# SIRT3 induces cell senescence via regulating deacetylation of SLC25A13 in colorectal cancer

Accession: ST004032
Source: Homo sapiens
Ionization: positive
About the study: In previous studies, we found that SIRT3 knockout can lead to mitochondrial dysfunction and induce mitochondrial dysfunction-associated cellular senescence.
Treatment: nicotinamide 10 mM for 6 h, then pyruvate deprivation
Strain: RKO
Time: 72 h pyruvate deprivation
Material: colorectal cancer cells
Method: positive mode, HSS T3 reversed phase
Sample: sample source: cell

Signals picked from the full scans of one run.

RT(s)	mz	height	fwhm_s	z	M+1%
532	277.117	3.9e5	4	-	-
532	270.039	3.7e5	4	-	-
532	257.623	4.4e6	4	2	23
532	295.150	1.3e6	5	-	-
532	150.091	7.9e5	5	-	-
532	536.220	4.0e5	4	-	-
532	276.112	3.5e5	7	-	-
533	291.115	6.9e5	5	-	-
534	278.101	4.4e5	4	-	-
534	183.101	3.1e5	11	-	-
535	160.096	5.9e5	9	-	-
535	110.522	5.1e5	9	-	-
535	546.329	4.2e5	4	-	-
535	220.063	3.7e5	6	-	-
536	336.165	1.6e6	4	-	-
536	786.159	4.3e5	20	-	-
537	116.107	7.0e5	7	-	-
537	284.055	6.6e5	4	-	-
537	261.035	6.0e5	5	-	-
538	481.173	3.7e5	4	-	-
539	158.117	4.4e5	8	-	-
539	120.055	4.3e5	5	-	-
539	257.102	3.6e5	4	-	-
540	91.054	2.2e6	6	-	-
540	174.112	1.0e6	6	-	-
540	769.330	6.7e5	7	-	-
541	449.150	2.9e6	4	1	18
541	111.039	1.2e6	118	-	-
541	97.991	4.1e5	119	-	-
541	111.080	3.0e5	68	-	-
542	204.122	1.0e6	6	-	-
542	472.173	5.8e5	4	-	-
542	157.085	5.1e5	5	-	-
543	228.122	3.7e6	5	1	12
543	204.104	1.0e6	5	-	-
543	182.117	6.0e5	6	-	-
543	515.167	5.1e5	9	-	-
543	420.039	3.1e5	41	-	-
544	262.073	3.3e6	5	1	12
544	277.067	7.0e5	5	-	-
544	200.127	4.0e5	5	-	-
545	143.117	4.4e6	5	-	-
545	186.112	1.1e6	5	-	-
545	174.184	1.1e6	4	-	-
545	795.002	5.1e5	6	-	-
545	851.575	4.2e5	9	-	-
545	779.970	3.8e5	9	-	-
546	317.188	3.2e6	5	1	18
546	462.188	6.5e5	7	-	-
546	376.188	5.2e5	4	-	-
546	396.157	4.0e5	4	-	-
546	851.859	3.8e5	7	-	-
546	130.159	3.0e5	4	-	-
547	339.662	6.0e5	5	-	-
547	110.522	5.1e5	12	-	-
547	917.154	5.0e5	9	-	-
547	851.715	4.9e5	17	-	-
547	795.135	3.1e5	7	-	-
547	274.142	3.1e5	10	-	-
547	851.931	3.0e5	7	-	-
548	704.969	4.6e5	5	-	-
548	917.000	4.1e5	10	-	-
548	795.069	4.0e5	9	-	-
548	245.137	3.9e5	5	-	-
549	234.205	1.5e6	4	-	-
549	440.146	6.3e5	5	-	-
549	172.132	5.4e5	8	-	-
549	220.063	5.1e5	4	-	-
549	167.012	3.2e5	112	-	-
550	262.106	7.8e5	5	-	-
550	851.644	4.3e5	9	-	-
550	794.936	4.1e5	17	-	-
553	208.096	1.1e6	5	-	-
553	227.153	1.1e6	4	-	-
553	745.441	4.9e5	13	-	-
553	251.184	4.8e5	7	-	-
554	299.147	1.2e6	9	-	-
554	331.107	9.4e5	6	-	-
554	321.129	8.4e5	9	-	-
554	135.080	6.9e5	10	-	-
554	352.131	6.3e5	5	-	-
554	454.162	5.1e5	4	-	-
554	220.096	4.7e5	5	-	-
554	273.166	3.5e5	7	-	-
555	238.106	9.8e5	5	-	-
555	212.091	9.8e5	5	-	-
555	246.078	7.1e5	4	-	-
555	287.145	5.0e5	9	-	-
555	303.145	3.2e5	6	-	-
556	265.163	4.2e5	10	-	-
557	315.660	1.6e6	6	2	35
557	218.138	8.6e5	5	-	-
557	168.101	6.9e5	5	-	-
557	214.106	5.5e5	4	-	-
558	410.136	2.5e6	5	1	19
558	344.663	5.5e5	6	-	-
558	779.878	5.1e5	19	-	-
558	659.901	3.4e5	7	-	-
559	448.209	6.3e5	7	-	-
560	345.219	3.0e6	5	1	25
560	335.104	2.1e6	8	1	19
561	173.113	1.2e6	5	-	-
561	427.151	6.6e5	4	-	-
561	318.299	5.3e5	7	-	-
562	402.203	1.1e6	5	-	-
562	424.185	5.3e5	4	-	-
562	845.861	4.5e5	9	-	-
562	290.140	4.1e5	4	-	-
563	210.184	9.2e5	6	-	-
563	157.592	7.4e5	4	-	-
564	114.109	2.0e6	6	-	-
564	160.042	2.0e6	7	-	-
564	143.103	1.6e6	5	-	-
564	375.096	1.2e6	9	-	-
564	167.103	9.4e5	5	-	-
564	714.888	8.5e5	5	-	-
564	227.211	8.2e5	8	-	-
564	186.619	7.2e5	5	-	-
564	769.328	5.7e5	8	-	-
564	314.177	5.4e5	4	-	-
564	114.037	4.5e5	7	-	-
564	952.401	3.8e5	11	-	-
565	179.063	1.5e6	5	-	-
565	705.219	7.5e5	14	-	-
565	857.566	5.2e5	12	-	-
565	952.514	4.0e5	13	-	-
565	230.047	3.5e5	5	-	-
566	779.605	9.1e5	7	-	-
566	714.722	7.7e5	10	-	-
566	317.315	6.0e5	5	-	-
566	544.230	5.4e5	3	-	-
566	927.338	5.2e5	7	-	-
566	927.215	4.7e5	7	-	-
567	424.151	6.9e5	4	-	-
567	857.464	5.8e5	24	-	-
567	659.976	3.3e5	9	-	-
567	575.308	3.0e5	5	-	-
568	243.086	3.9e6	5	1	14
568	288.157	1.0e6	6	-	-
568	157.133	6.8e5	4	-	-
568	659.898	3.6e5	9	-	-
568	650.894	3.2e5	24	-	-
569	693.689	2.5e6	5	3	88
569	450.167	1.7e6	5	1	27
569	570.347	5.6e5	4	-	-
569	189.111	4.9e5	5	-	-
570	128.107	5.4e5	12	-	-
570	171.101	5.1e5	6	-	-
572	218.120	4.2e5	6	-	-
573	315.245	5.1e5	4	-	-
573	176.070	3.7e5	6	-	-
573	152.056	3.0e5	77	-	-
574	403.090	4.1e5	9	-	-
574	769.144	3.6e5	18	-	-
575	132.076	4.3e5	78	-	-
575	219.137	3.7e5	4	-	-
576	544.230	1.7e6	5	1	27
576	198.148	1.0e6	5	-	-
576	232.168	9.5e5	5	-	-
576	216.158	7.0e5	4	-	-
576	190.070	5.2e5	4	-	-
576	188.200	4.1e5	4	-	-
576	157.122	3.0e5	12	-	-
577	164.042	3.7e5	10	-	-
577	705.470	3.4e5	13	-	-
578	149.023	4.1e6	7	1	7
578	181.049	1.3e6	5	-	-
578	714.890	6.8e5	5	-	-
579	217.106	1.0e6	6	-	-
579	239.088	5.8e5	4	-	-
579	111.080	4.1e5	43	-	-
579	857.565	3.5e5	7	-	-
580	199.089	4.5e5	5	-	-
580	768.966	3.8e5	7	-	-
580	331.208	3.5e5	7	-	-
581	114.073	1.7e6	80	-	-
581	163.132	1.3e6	6	-	-
581	309.225	8.6e5	7	-	-
581	185.114	6.4e5	7	-	-
581	687.685	5.1e5	5	3	131
582	286.163	4.6e5	4	-	-
582	173.113	3.4e5	5	-	-
582	846.060	3.0e5	7	-	-
583	290.267	1.5e6	5	-	-
583	345.219	6.6e5	7	-	-
583	857.263	3.7e5	22	-	-
583	651.126	3.5e5	9	-	-
584	110.522	6.2e5	31	-	-
584	659.821	4.0e5	36	-	-
584	168.101	3.6e5	10	-	-
585	779.879	4.3e5	9	-	-
586	146.059	1.1e6	5	-	-
586	139.017	4.0e5	113	-	-
586	323.205	3.9e5	8	-	-
586	260.221	3.7e5	6	-	-
586	345.187	3.5e5	9	-	-
587	388.224	8.9e5	9	1	20
587	194.616	5.1e5	9	-	-
588	244.226	1.9e6	5	-	-
588	471.304	4.6e5	4	-	-
